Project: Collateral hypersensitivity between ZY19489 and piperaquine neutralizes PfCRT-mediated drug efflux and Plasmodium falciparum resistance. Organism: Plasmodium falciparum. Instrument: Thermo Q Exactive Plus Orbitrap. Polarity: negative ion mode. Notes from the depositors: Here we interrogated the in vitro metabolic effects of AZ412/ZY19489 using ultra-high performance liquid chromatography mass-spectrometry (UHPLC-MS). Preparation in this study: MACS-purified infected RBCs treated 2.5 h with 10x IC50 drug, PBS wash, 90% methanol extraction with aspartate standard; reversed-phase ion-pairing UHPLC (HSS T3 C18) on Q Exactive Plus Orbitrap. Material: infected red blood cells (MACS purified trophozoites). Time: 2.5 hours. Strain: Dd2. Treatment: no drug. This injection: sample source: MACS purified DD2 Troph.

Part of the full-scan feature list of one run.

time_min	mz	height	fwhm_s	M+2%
19.04	372.276	1.0e5	8	-
19.04	277.169	9.0e4	5	-
19.05	335.211	3.8e5	6	-
19.05	318.905	2.9e5	5	-
19.05	320.902	1.6e5	5	-
19.05	467.109	1.2e5	7	-
19.05	313.186	1.2e5	13	-
19.05	427.355	9.4e4	14	-
19.05	406.243	8.1e4	9	-
19.05	346.180	8.1e4	6	-
19.06	359.256	6.5e5	7	-
19.06	370.224	3.7e5	6	-
19.06	308.187	3.3e5	29	-
19.06	429.297	1.9e5	6	-
19.06	277.193	1.3e5	15	-
19.07	453.370	6.5e5	7	-
19.07	299.234	4.1e5	7	-
19.07	393.349	3.7e5	7	-
19.07	303.193	3.6e5	6	-
19.07	395.292	3.0e5	8	-
19.07	328.177	2.4e5	8	-
19.07	424.355	7.7e4	8	-
19.07	309.255	7.3e4	4	-
19.08	424.308	2.5e5	5	-
19.08	317.201	9.7e4	6	-
19.08	483.381	8.8e4	9	-
19.08	437.339	8.8e4	17	-
19.09	579.402	1.3e5	8	-
19.09	581.418	9.7e4	6	-
19.09	470.397	7.5e4	7	-
19.10	509.360	3.1e5	5	-
19.10	401.339	2.9e5	8	-
19.10	382.308	2.3e5	5	-
19.10	388.246	2.3e5	9	-
19.10	353.318	2.2e5	7	-
19.10	393.240	1.6e5	15	-
19.10	471.381	1.6e5	8	-
19.10	417.322	1.4e5	50	-
19.10	347.181	1.4e5	5	-
19.10	360.293	1.2e5	12	-
19.10	493.365	9.8e4	6	-
19.10	442.318	9.2e4	6	-
19.10	299.150	8.4e4	5	-
19.10	386.328	8.3e4	6	-
19.10	453.334	7.3e4	19	-
19.10	345.203	7.2e4	6	-
19.11	524.371	1.5e5	4	-
19.11	413.339	1.3e5	10	-
19.11	277.145	1.1e5	5	-
19.11	426.323	8.8e4	5	-
19.12	293.188	2.7e5	8	-
19.12	565.423	2.2e5	5	-
19.12	369.981	1.4e5	5	-
19.12	387.324	1.1e5	6	-
19.12	443.386	7.4e4	8	-
19.13	348.218	5.4e5	23	-
19.13	388.233	3.9e5	6	-
19.13	281.188	2.7e5	14	-
19.13	387.236	1.6e5	7	-
19.13	330.208	1.4e5	7	-
19.13	269.140	1.2e5	8	-
19.13	310.276	1.2e5	8	-
19.13	315.182	1.2e5	7	-
19.13	292.156	1.2e5	51	-
19.14	283.155	1.6e5	6	-
19.14	384.195	1.6e5	8	30
19.14	340.286	1.4e5	8	-
19.14	365.209	7.8e4	46	-
19.14	638.954	7.1e4	3	-
19.14	370.308	6.9e4	4	-
19.15	469.365	2.4e5	8	-
19.15	409.344	1.5e5	6	-
19.15	262.145	1.4e5	8	-
19.16	457.402	1.9e5	6	-
19.16	497.397	1.1e5	7	-
19.16	352.286	9.4e4	6	-
19.16	352.190	9.1e4	5	-
19.17	327.229	3.6e5	11	-
19.17	291.185	2.1e5	13	-
19.17	309.183	1.7e5	8	-
19.17	376.234	1.5e5	6	-
19.17	333.196	1.0e5	35	-
19.17	402.206	9.3e4	14	-
19.17	293.182	6.9e4	9	-
19.18	255.208	3.1e5	14	-
19.18	250.145	2.7e5	11	-
19.18	251.213	2.2e5	5	-
19.18	298.167	2.1e5	15	-
19.18	304.169	2.0e5	11	-
19.18	368.208	1.4e5	49	-
19.18	422.365	1.1e5	6	-
19.18	358.243	9.7e4	13	-
19.18	361.214	7.3e4	36	-
19.18	445.188	5.6e5	5	-
19.18	525.391	2.4e5	6	-
19.18	308.260	2.1e5	5	-
19.18	304.192	1.3e5	6	-
19.18	482.386	1.1e5	5	-
19.18	322.276	9.8e4	6	-
19.18	369.248	9.7e4	15	-
19.18	483.345	7.0e4	10	-
19.18	306.166	6.8e4	9	-
19.19	485.360	5.9e5	4	-
19.19	335.211	5.1e5	6	33
19.19	324.182	2.3e5	30	-
19.19	511.376	1.8e5	5	-
19.19	278.153	1.6e5	5	-
19.19	376.193	1.2e5	4	-
19.19	267.172	1.2e5	9	-
19.19	540.402	8.1e4	4	-
19.19	507.344	7.2e4	17	-
19.20	338.271	5.7e5	5	-
19.20	347.205	4.8e5	6	-
19.20	291.172	3.4e5	5	-
19.20	250.218	1.9e5	5	-
19.20	345.240	1.6e5	13	-
19.20	469.329	1.6e5	6	-
19.20	524.407	1.3e5	5	-
19.20	541.386	1.2e5	5	-
19.20	527.407	1.2e5	4	-
19.20	542.418	1.0e5	5	-
19.20	498.392	9.4e4	5	-
19.20	362.230	8.7e4	6	-
19.20	552.402	8.0e4	5	-
19.20	375.197	7.6e4	3	-
19.20	419.204	7.1e4	3	-
19.21	553.386	4.8e5	4	-
19.21	357.313	1.1e5	12	-
19.21	539.371	1.0e5	8	-
19.21	591.402	8.4e4	6	-
19.21	592.434	7.8e4	3	-
19.22	621.413	1.3e5	4	-
19.22	593.418	7.7e4	4	-
19.23	334.251	6.2e5	6	-
19.23	368.317	5.1e5	6	-
19.23	300.182	4.7e5	24	-
19.23	416.228	4.2e5	5	-
19.23	397.308	3.1e5	8	-
19.23	317.200	2.7e5	6	34
19.23	372.220	2.7e5	5	-
19.23	415.231	2.2e5	5	-
19.23	346.179	1.9e5	5	-
19.23	415.355	1.8e5	7	-
19.23	367.224	1.4e5	47	-
19.23	335.198	1.2e5	9	-
19.23	471.261	1.1e5	5	-
19.23	370.235	1.1e5	5	-
19.23	537.355	7.0e4	6	-
19.24	935.227	4.4e5	6	19
19.24	329.245	4.2e5	9	-
19.24	444.973	1.2e5	5	-
19.24	290.153	9.2e4	5	-
19.24	305.201	6.8e4	3	-
19.26	319.216	5.6e5	5	36
19.26	316.169	2.5e5	14	-
19.26	434.311	1.3e5	5	-
19.26	254.213	1.3e5	8	-
19.26	318.166	8.2e4	12	-
19.26	467.110	6.8e4	6	-
19.27	293.176	1.8e5	5	-
19.27	327.266	9.0e4	9	-
19.27	346.235	6.9e4	3	-
19.28	423.360	2.0e5	5	-
19.28	313.166	1.5e5	6	-
19.28	356.281	8.5e4	5	-
19.28	283.239	7.2e4	7	-
19.29	346.260	4.4e5	6	-
19.29	252.197	2.6e5	23	-
19.29	327.201	1.8e5	15	-
19.29	373.312	1.8e5	5	-
19.29	418.316	1.5e5	6	-
19.29	361.227	1.3e5	12	-
19.29	394.294	1.2e5	5	-
19.29	411.240	9.5e4	5	-
19.29	364.250	8.1e4	7	-
19.29	321.255	7.6e4	8	-
19.29	470.397	6.9e4	8	-
19.30	526.459	7.5e4	8	-
19.31	332.245	4.8e5	6	-
19.31	451.355	2.2e5	10	-
19.32	309.255	5.8e5	5	-
19.32	415.318	4.3e5	7	-
19.32	391.274	2.8e5	6	30
19.32	264.137	2.3e5	5	-
19.32	395.328	2.0e5	6	-
19.32	541.459	1.1e5	4	-
19.32	353.209	9.8e4	15	-
19.32	335.170	6.8e4	3	-
19.33	380.208	4.0e5	8	-
19.33	281.176	2.7e5	9	-
19.33	359.211	1.6e5	10	-
19.33	384.312	1.1e5	8	-
19.33	323.198	1.0e5	50	-
19.33	266.135	8.1e4	3	-
19.34	339.229	6.2e5	7	-
19.34	330.185	2.3e5	6	-
19.34	385.235	1.4e5	40	-
19.34	455.313	9.7e4	22	-
19.34	453.334	9.0e4	5	-
19.34	406.243	8.6e4	7	-
19.34	291.208	7.5e4	21	-
19.35	375.206	1.2e5	5	-
19.35	471.344	9.8e4	5	-
19.35	295.155	9.4e4	16	-
19.35	799.225	9.3e4	10	-
19.35	381.313	7.2e4	12	-
19.35	420.276	7.2e4	5	-
19.36	353.281	4.2e5	8	-
19.36	323.234	3.5e5	12	-
19.36	399.251	3.0e5	19	-
19.36	394.224	2.5e5	36	-
19.36	302.190	1.3e5	6	-
19.36	509.396	1.3e5	7	-
19.36	269.140	1.2e5	6	-
19.36	304.156	1.1e5	11	-
19.36	275.187	1.1e5	8	-
19.36	688.951	9.3e4	4	-
19.36	422.364	8.5e4	4	-
19.36	578.418	8.0e4	5	-
19.36	260.142	7.5e4	4	-
19.36	337.222	7.0e4	12	-
19.37	412.271	6.6e5	7	-
19.37	525.391	1.4e5	5	-
19.37	537.391	1.2e5	6	-
19.37	424.355	1.0e5	9	-
19.37	355.252	8.4e4	5	-
19.37	499.412	6.9e4	16	-
19.38	336.303	2.5e5	5	-
19.38	320.200	2.2e5	16	-
19.38	382.308	1.9e5	6	-
19.38	352.190	1.9e5	6	-
19.38	446.014	1.5e5	5	-
19.38	388.227	1.2e5	9	-
19.38	649.456	7.5e4	3	-
19.38	521.360	7.2e4	6	-
19.38	402.250	7.0e4	10	-
19.38	336.177	7.0e4	6	-
19.39	460.029	4.9e5	4	-
19.39	391.978	3.2e5	5	-
19.39	288.218	3.0e5	5	-
19.39	316.249	2.4e5	6	-
19.39	376.234	2.3e5	6	-
19.39	351.229	2.0e5	18	-
19.39	343.225	1.3e5	43	-
19.39	435.985	1.3e5	4	-
19.39	283.203	1.3e5	11	-
19.39	579.402	1.2e5	7	-
19.39	393.975	1.1e5	4	-
19.39	459.033	1.1e5	4	-
19.39	798.724	1.1e5	9	-
19.39	390.212	9.3e4	5	-
19.39	265.145	8.1e4	11	-
19.39	444.054	7.9e4	4	-
19.39	409.235	7.3e4	54	-
19.39	593.418	7.2e4	5	-
19.39	303.229	7.2e4	3	-
19.39	279.172	7.1e4	27	-
19.39	354.187	7.0e4	2	-
19.39	553.386	7.0e4	3	-
19.39	485.360	6.8e4	5	-
19.40	357.240	5.4e5	12	-
19.40	339.302	4.8e5	7	-
19.40	314.234	4.1e5	9	-
19.40	279.208	3.8e5	7	-
19.40	285.219	2.2e5	19	-
19.40	361.221	9.4e4	9	-
19.40	370.188	7.5e4	5	-
19.40	591.402	6.9e4	5	-
19.41	286.203	5.7e5	16	-
19.41	311.975	3.9e5	4	-
19.41	362.217	2.2e5	6	-
19.41	341.209	2.0e5	10	-
19.41	592.397	1.0e5	4	-
19.41	525.355	8.1e4	7	-
19.41	552.402	7.8e4	3	-
19.41	387.251	7.6e4	40	-
19.41	323.271	7.0e4	5	-
19.42	385.308	3.3e5	8	-
19.42	372.240	3.1e5	16	-
19.42	315.193	2.9e5	6	-
19.42	251.177	2.6e5	6	-
19.42	333.177	1.8e5	9	-
19.42	318.229	1.6e5	11	-
19.42	306.172	1.2e5	47	-
19.42	372.220	1.0e5	6	-
19.42	346.180	1.0e5	8	-
19.42	593.381	8.1e4	3	-
19.42	595.397	7.6e4	3	-
19.42	402.212	5.9e5	5	-
19.42	366.229	5.8e5	18	-
19.42	331.180	5.6e5	9	-
19.42	365.245	3.9e5	51	-
19.42	401.215	2.7e5	5	-
19.42	387.243	1.9e5	11	-
19.42	309.171	1.9e5	8	-
19.42	331.232	1.2e5	18	-
19.42	415.231	1.0e5	7	-
19.42	606.413	9.8e4	5	-
19.42	607.397	8.8e4	3	-
19.42	429.207	8.6e4	3	-
19.42	430.204	8.3e4	3	-
19.42	577.387	7.8e4	3	-
19.42	349.190	7.8e4	25	-
19.42	333.255	7.8e4	6	-
19.42	431.256	7.4e4	14	-
19.42	306.045	7.1e4	29	-
19.43	457.402	2.4e5	5	-
19.43	381.240	2.1e5	37	-
19.43	258.208	2.0e5	5	-
19.43	337.214	1.4e5	33	-
19.43	427.354	9.8e4	14	-
19.43	321.255	9.4e4	6	-
19.43	378.193	9.3e4	19	-
19.43	264.034	8.0e4	44	-
19.44	372.251	4.1e5	6	13
19.44	346.203	1.5e5	24	-
19.44	283.155	9.3e4	4	-
19.44	473.396	9.1e4	9	-
19.45	345.196	2.2e5	6	-
19.45	391.261	1.9e5	8	-
19.45	377.245	1.5e5	15	-
19.45	652.601	9.5e4	5	-
19.45	364.261	8.5e4	5	-
19.45	414.287	7.6e4	3	-
19.45	347.193	7.5e4	5	-
19.45	371.219	6.8e4	13	-
19.45	285.171	6.8e4	5	-
19.46	423.323	4.0e5	9	-
19.46	313.250	3.8e5	5	-
19.46	349.227	3.6e5	5	-
19.46	311.235	2.5e5	35	-
19.46	334.203	1.7e5	69	-
19.46	622.517	1.7e5	4	-
19.46	394.294	1.5e5	8	-
19.46	255.172	1.2e5	7	-
19.46	279.160	8.9e4	6	-
19.46	395.365	8.2e4	18	-
19.46	358.260	7.6e4	7	-
19.46	645.461	7.5e4	3	-
19.46	334.186	7.0e4	3	-
19.47	418.316	3.3e5	8	-
19.47	351.224	1.1e5	5	-
19.47	455.386	1.0e5	35	-
19.47	360.259	9.4e4	6	-
19.47	435.250	7.9e4	29	-
19.48	411.262	3.3e5	5	-
19.48	459.270	3.0e5	5	-
19.48	373.312	2.5e5	7	-
19.48	697.540	2.1e5	4	-
19.48	413.339	1.5e5	10	-
19.48	319.216	1.3e5	11	-
19.48	661.565	8.8e4	3	-
19.48	575.418	8.3e4	4	-
19.48	405.240	7.8e4	30	-
19.48	251.129	7.6e4	4	-
19.48	438.250	7.2e4	24	-
19.49	702.519	3.1e5	4	-
19.49	659.476	1.7e5	4	-
19.49	458.274	1.5e5	5	-
19.49	482.282	1.1e5	5	-
19.49	481.285	9.2e4	3	-
19.49	511.376	6.9e4	11	-
19.50	373.263	4.1e5	6	31
19.50	315.266	3.0e5	6	-
19.50	428.313	2.6e5	12	-
19.50	636.460	2.1e5	4	-
19.50	268.228	1.8e5	5	-
19.50	332.271	1.6e5	6	-
19.50	404.245	1.4e5	13	-
19.50	401.266	1.2e5	15	-
19.50	369.247	9.2e4	6	-
19.50	310.239	8.9e4	11	-
19.50	400.282	8.8e4	7	-
19.50	337.287	8.7e4	6	-
19.50	313.166	8.7e4	8	-
19.50	375.206	7.6e4	9	-
19.50	366.248	7.6e4	50	-
19.50	419.319	7.1e4	5	-
19.50	456.287	7.0e4	3	-
19.51	320.182	5.2e5	6	-
19.51	726.496	3.8e5	4	-
19.51	595.506	2.1e5	5	-
19.51	509.360	1.9e5	6	-
19.51	623.440	1.8e5	3	-
19.51	374.275	1.6e5	12	-
19.51	426.323	1.4e5	7	-
19.51	448.327	1.4e5	7	-
19.51	559.376	1.1e5	3	-
19.51	593.418	1.0e5	4	-
19.51	580.397	9.8e4	3	-
19.51	539.407	9.1e4	6	-
19.51	345.203	8.5e4	4	-
19.51	467.230	8.0e4	3	-
19.51	481.365	7.6e4	13	-
19.51	423.360	7.6e4	4	-
19.51	345.154	7.0e4	2	-
19.52	346.239	2.2e5	9	-
19.52	690.366	1.2e5	3	-
19.52	546.355	9.0e4	2	-
19.52	377.258	7.3e4	10	-
